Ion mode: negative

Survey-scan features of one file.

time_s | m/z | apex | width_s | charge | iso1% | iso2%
653 | 529.686 | 2.2e1 | 10 | - | - | -
653 | 176.889 | 1.2e1 | 9 | - | - | -
653 | 217.820 | 1.0e1 | 4 | - | - | -
654 | 304.772 | 2.5e1 | 15 | - | - | -
654 | 258.814 | 1.7e1 | 10 | - | - | -
654 | 256.090 | 1.0e1 | 8 | - | - | -
654 | 165.895 | 7.1e0 | 11 | - | - | -
655 | 418.778 | 2.1e1 | 8 | - | - | -
655 | 420.780 | 1.2e1 | 15 | - | - | -
655 | 178.876 | 1.0e1 | 8 | - | - | -
655 | 634.598 | 1.0e1 | 8 | - | - | -
655 | 250.932 | 9.1e0 | 12 | - | - | -
656 | 270.859 | 2.7e1 | 16 | - | - | -
656 | 305.780 | 2.0e1 | 9 | - | - | -
656 | 188.881 | 1.7e1 | 31 | - | - | -
656 | 134.887 | 1.2e1 | 12 | - | - | -
656 | 216.820 | 1.2e1 | 4 | - | - | -
656 | 316.858 | 1.0e1 | 13 | - | - | -
657 | 246.849 | 2.2e1 | 16 | - | - | -
657 | 242.857 | 2.2e1 | 12 | - | - | -
657 | 204.881 | 1.8e1 | 17 | - | - | -
657 | 236.865 | 1.2e1 | 8 | - | - | -
657 | 112.985 | 1.1e1 | 13 | - | - | -
658 | 344.843 | 2.6e1 | 12 | - | - | -
659 | 260.809 | 2.0e1 | 6 | - | - | -
659 | 446.696 | 1.4e1 | 10 | - | - | -
659 | 303.776 | 1.3e1 | 7 | - | - | -
660 | 402.796 | 1.6e1 | 11 | - | - | -
660 | 627.609 | 1.0e1 | 8 | - | - | -
661 | 531.709 | 2.6e1 | 12 | - | - | -
661 | 174.891 | 1.9e1 | 17 | - | - | -
661 | 178.843 | 1.6e1 | 7 | - | - | -
661 | 590.617 | 1.1e1 | 8 | - | - | -
661 | 160.929 | 9.7e0 | 7 | - | - | -
662 | 420.770 | 1.5e1 | 10 | - | - | -
662 | 187.881 | 1.5e1 | 12 | - | - | -
662 | 363.720 | 1.1e1 | 7 | - | - | -
663 | 117.925 | 2.2e1 | 47 | - | - | -
663 | 220.820 | 1.9e1 | 13 | - | - | -
663 | 136.888 | 1.5e1 | 9 | - | - | -
663 | 126.898 | 1.4e1 | 13 | - | - | -
663 | 123.965 | 1.0e1 | 27 | - | - | -
664 | 201.888 | 2.4e1 | 11 | - | - | -
664 | 142.891 | 2.1e1 | 14 | - | - | -
664 | 145.894 | 1.6e1 | 30 | - | - | -
664 | 182.926 | 9.1e0 | 12 | - | - | -
665 | 214.820 | 1.4e1 | 16 | - | - | -
666 | 102.964 | 1.6e1 | 21 | - | - | -
666 | 300.867 | 1.0e1 | 7 | - | - | -
667 | 308.777 | 2.3e1 | 11 | - | - | -
667 | 418.772 | 1.7e1 | 8 | - | - | -
668 | 306.778 | 2.4e1 | 11 | - | - | -
668 | 310.778 | 1.3e1 | 16 | - | - | -
669 | 240.855 | 1.6e1 | 7 | - | - | -
669 | 310.770 | 1.5e1 | 9 | - | - | -
669 | 419.768 | 9.1e0 | 9 | - | - | -
670 | 321.741 | 1.3e1 | 28 | - | - | -
671 | 308.769 | 2.7e1 | 6 | - | - | -
671 | 642.613 | 1.8e1 | 7 | - | - | -
671 | 265.143 | 1.7e1 | 5 | - | - | -
671 | 178.846 | 1.4e1 | 8 | - | - | -
671 | 298.792 | 1.4e1 | 9 | - | - | -
672 | 429.790 | 2.7e1 | 12 | - | - | -
672 | 143.895 | 2.7e1 | 14 | - | - | -
672 | 302.781 | 2.4e1 | 6 | - | - | -
672 | 303.782 | 1.8e1 | 7 | - | - | -
672 | 118.922 | 1.5e1 | 10 | - | - | -
672 | 112.982 | 8.1e0 | 7 | - | - | -
672 | 276.779 | 6.1e0 | 8 | - | - | -
673 | 340.844 | 2.6e1 | 9 | - | - | -
673 | 316.746 | 1.2e1 | 15 | - | - | -
674 | 418.784 | 2.6e1 | 19 | - | - | -
674 | 101.964 | 2.0e1 | 53 | - | - | -
674 | 261.805 | 1.6e1 | 8 | - | - | -
674 | 102.963 | 1.5e1 | 9 | - | - | -
674 | 628.614 | 1.1e1 | 11 | - | - | -
674 | 330.825 | 7.1e0 | 9 | - | - | -
674 | 241.859 | 7.1e0 | 10 | - | - | -
675 | 222.821 | 1.3e1 | 13 | - | - | -
675 | 243.815 | 7.9e0 | 7 | - | - | -
676 | 248.935 | 8.1e0 | 12 | - | - | -
677 | 320.745 | 2.7e1 | 12 | - | - | -
677 | 142.888 | 2.5e1 | 6 | - | - | -
677 | 490.763 | 2.2e1 | 7 | - | - | -
677 | 390.788 | 1.7e1 | 13 | - | - | -
677 | 129.930 | 1.3e1 | 5 | - | - | -
678 | 260.814 | 2.6e1 | 6 | - | - | -
679 | 318.743 | 1.5e1 | 8 | - | - | -
679 | 301.778 | 1.5e1 | 9 | - | - | -
679 | 257.828 | 1.1e1 | 8 | - | - | -
679 | 158.933 | 1.0e1 | 10 | - | - | -
679 | 624.617 | 5.7e0 | 11 | - | - | -
681 | 240.857 | 2.6e1 | 9 | - | - | -
681 | 222.826 | 1.2e1 | 7 | - | - | -
682 | 304.772 | 2.7e1 | 11 | - | - | -
682 | 306.770 | 1.9e1 | 10 | - | - | -
682 | 189.844 | 8.1e0 | 22 | - | - | -
683 | 140.895 | 2.5e1 | 63 | - | - | -
683 | 148.900 | 1.7e1 | 15 | - | - | -
683 | 322.745 | 1.7e1 | 11 | - | - | -
685 | 307.777 | 1.6e1 | 21 | - | - | -
685 | 208.865 | 1.4e1 | 6 | - | - | -
686 | 259.810 | 1.3e1 | 5 | - | - | -
686 | 180.935 | 1.1e1 | 10 | - | - | -
687 | 264.808 | 2.0e1 | 10 | - | - | -
688 | 258.819 | 2.6e1 | 18 | - | - | -
688 | 262.811 | 2.3e1 | 5 | - | - | -
688 | 260.817 | 2.0e1 | 14 | - | - | -
688 | 112.982 | 1.5e1 | 16 | - | - | -
688 | 114.932 | 1.2e1 | 9 | - | - | -
688 | 271.856 | 9.1e0 | 10 | - | - | -
689 | 117.923 | 2.6e1 | 31 | - | - | -
689 | 220.823 | 2.6e1 | 14 | - | - | -
689 | 143.891 | 2.1e1 | 13 | - | - | -
689 | 485.263 | 1.0e1 | 6 | - | - | -
690 | 531.699 | 2.4e1 | 18 | - | - | -
690 | 201.879 | 2.0e1 | 7 | - | - | -
690 | 166.883 | 1.2e1 | 5 | - | - | -
690 | 175.858 | 1.1e1 | 8 | - | - | -
690 | 503.717 | 1.1e1 | 8 | - | - | -
690 | 653.601 | 7.7e0 | 9 | - | - | -
691 | 401.792 | 1.9e1 | 10 | - | - | -
691 | 104.927 | 1.8e1 | 9 | - | - | -
691 | 320.754 | 1.5e1 | 7 | - | - | -
691 | 490.769 | 1.3e1 | 7 | - | - | -
691 | 187.883 | 1.1e1 | 27 | - | - | -
692 | 259.815 | 2.0e1 | 7 | - | - | -
692 | 190.885 | 1.5e1 | 13 | - | - | -
692 | 163.889 | 1.4e1 | 11 | - | - | -
692 | 316.853 | 1.3e1 | 9 | - | - | -
692 | 126.903 | 1.3e1 | 9 | - | - | -
692 | 206.870 | 1.3e1 | 18 | - | - | -
692 | 245.863 | 8.1e0 | 11 | - | - | -
693 | 308.776 | 2.6e1 | 14 | - | - | -
693 | 204.881 | 1.4e1 | 19 | - | - | -
695 | 146.935 | 1.2e1 | 10 | - | - | -
696 | 270.853 | 2.4e1 | 7 | - | - | -
696 | 564.692 | 1.6e1 | 5 | - | - | -
697 | 342.843 | 2.5e1 | 10 | - | - | -
697 | 566.693 | 8.1e0 | 6 | - | - | -
698 | 240.856 | 2.7e1 | 8 | - | - | -
698 | 337.193 | 1.4e1 | 5 | - | - | -
698 | 488.771 | 1.3e1 | 6 | - | - | -
698 | 198.889 | 1.2e1 | 4 | - | - | -
698 | 346.813 | 1.1e1 | 9 | - | - | -
698 | 180.932 | 1.0e1 | 5 | - | - | -
698 | 189.849 | 9.1e0 | 10 | - | - | -
700 | 174.891 | 1.5e1 | 19 | - | - | -
700 | 136.888 | 1.4e1 | 24 | - | - | -
700 | 318.750 | 1.2e1 | 7 | - | - | -
701 | 505.243 | 1.9e1 | 11 | - | - | -
701 | 143.895 | 1.9e1 | 12 | - | - | -
701 | 184.888 | 1.4e1 | 29 | - | - | -
701 | 186.890 | 1.1e1 | 8 | - | - | -
702 | 306.773 | 2.1e1 | 7 | - | - | -
702 | 244.854 | 2.1e1 | 6 | - | - | -
702 | 190.885 | 2.1e1 | 11 | - | - | -
702 | 240.860 | 2.1e1 | 8 | - | - | -
702 | 163.887 | 1.4e1 | 19 | - | - | -
703 | 262.806 | 1.8e1 | 11 | - | - | -
703 | 114.933 | 1.2e1 | 11 | - | - | -
703 | 129.925 | 7.1e0 | 12 | - | - | -
704 | 340.849 | 2.7e1 | 35 | - | - | -
704 | 242.851 | 1.9e1 | 8 | - | - | -
704 | 182.933 | 6.1e0 | 11 | - | - | -
705 | 298.796 | 1.5e1 | 7 | - | - | -
705 | 192.878 | 1.1e1 | 13 | - | - | -
705 | 123.967 | 1.1e1 | 10 | - | - | -
705 | 300.787 | 1.0e1 | 10 | - | - | -
706 | 244.846 | 2.4e1 | 15 | - | - | -
706 | 104.929 | 1.0e1 | 21 | - | - | -
706 | 199.843 | 9.1e0 | 15 | - | - | -
707 | 243.851 | 2.0e1 | 7 | - | - | -
707 | 531.709 | 1.9e1 | 11 | - | - | -
707 | 266.145 | 1.9e1 | 9 | - | - | -
707 | 158.933 | 1.1e1 | 11 | - | - | -
707 | 317.754 | 9.1e0 | 10 | - | - | -
708 | 485.278 | 1.5e1 | 5 | - | - | -
708 | 104.925 | 1.3e1 | 10 | - | - | -
708 | 638.681 | 1.3e1 | 8 | - | - | -
708 | 562.707 | 1.2e1 | 13 | - | - | -
709 | 190.880 | 1.8e1 | 9 | - | - | -
709 | 245.807 | 1.0e1 | 17 | - | - | -
710 | 176.855 | 2.3e1 | 12 | - | - | -
712 | 527.689 | 1.3e1 | 7 | - | - | -
712 | 316.758 | 1.0e1 | 9 | - | - | -
713 | 344.847 | 2.5e1 | 15 | - | - | -
713 | 102.964 | 1.5e1 | 10 | - | - | -
713 | 274.813 | 8.1e0 | 8 | - | - | -
714 | 201.885 | 2.4e1 | 28 | - | - | -
714 | 137.004 | 2.2e1 | 64 | - | - | -
714 | 262.811 | 2.0e1 | 9 | - | - | -
714 | 118.924 | 1.6e1 | 10 | - | - | -
714 | 379.782 | 8.1e0 | 8 | - | - | -
715 | 305.775 | 1.9e1 | 8 | - | - | -
715 | 167.966 | 9.1e0 | 7 | - | - | -
716 | 143.893 | 2.3e1 | 28 | - | - | -
716 | 529.701 | 1.7e1 | 13 | - | - | -
716 | 297.785 | 9.1e0 | 17 | - | - | -
716 | 549.708 | 9.1e0 | 9 | - | - | -
